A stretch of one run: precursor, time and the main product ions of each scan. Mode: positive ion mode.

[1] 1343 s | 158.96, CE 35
m/z          intensidade
=========================
147.29       33
146.31       60
141.04       24
138.31       53
137.38       54
128.97       37
117.93       55
116.94       999
114.96       67
114.01       22
112.92       24
106.95       426
98.01        21
96.90        393
90.98        42

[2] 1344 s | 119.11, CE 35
m/z          intensidade
=========================
118.86       460
110.05       809
108.14       38
107.33       731
105.11       33
101.06       69
99.07        83
98.34        999
97.01        104
91.08        446
90.32        46
87.07        41
84.92        65
78.00        22
76.86        24
73.02        21
69.04        455
60.04        180

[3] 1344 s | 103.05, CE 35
m/z          intensidade
=========================
99.77        27
90.68        664
82.63        28
81.80        999
60.01        817

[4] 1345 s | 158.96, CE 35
m/z          intensidade
=========================
147.47       23
146.46       58
141.01       34
138.64       35
137.50       63
128.94       35
118.00       50
116.92       999
115.05       75
114.15       34
106.90       450
97.96        23
96.93        391
90.99        38

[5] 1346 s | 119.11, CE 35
m/z          intensidade
=========================
118.91       341
116.14       82
113.67       27
110.67       41
109.93       853
108.03       87
107.22       824
104.65       30
99.01        64
98.39        999
97.22        54
90.93        266
89.57        29
87.94        28
78.27        32
69.03        340
59.92        234
57.16        26

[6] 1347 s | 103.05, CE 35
m/z          intensidade
=========================
99.78        50
90.79        625
82.55        24
81.83        999
59.99        786

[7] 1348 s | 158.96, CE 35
m/z          intensidade
=========================
146.91       29
138.24       88
131.03       23
128.90       85
117.90       133
116.98       86
114.95       185
114.25       38
113.00       48
106.96       53
100.94       34
96.88        999
90.97        81

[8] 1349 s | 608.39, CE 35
m/z          intensidade
=========================
591.35       999
590.07       26
547.29       29
353.12       40
265.10       21
221.10       25

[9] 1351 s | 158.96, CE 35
m/z          intensidade
=========================
147.45       25
141.01       22
138.29       71
131.07       28
129.00       83
117.99       120
116.98       72
114.94       186
114.29       36
113.00       36
106.98       54
100.97       27
96.99        999
90.95        88

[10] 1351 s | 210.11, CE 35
m/z          intensidade
=========================
210.15       124
198.05       50
195.18       550
194.26       95
193.08       146
192.14       371
189.39       27
187.04       303
182.22       236
168.99       999
167.89       221
166.24       21
163.99       41
151.09       127
150.09       30
128.09       29
108.99       25

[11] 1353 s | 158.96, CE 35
m/z          intensidade
=========================
147.07       25
138.18       47
131.11       21
128.93       76
117.92       92
116.95       47
114.96       196
113.00       24
106.99       23
100.91       27
96.92        999
90.91        50

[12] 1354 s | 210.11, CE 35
m/z          intensidade
=========================
210.12       70
201.16       45
198.75       54
196.13       24
195.15       512
194.12       44
193.08       149
192.21       440
189.91       37
187.00       393
182.25       219
181.43       45
169.03       999
167.96       310
164.11       67
151.04       67
149.99       30
128.12       22

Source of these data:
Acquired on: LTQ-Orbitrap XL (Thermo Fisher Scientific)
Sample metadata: a blank or control run
Study: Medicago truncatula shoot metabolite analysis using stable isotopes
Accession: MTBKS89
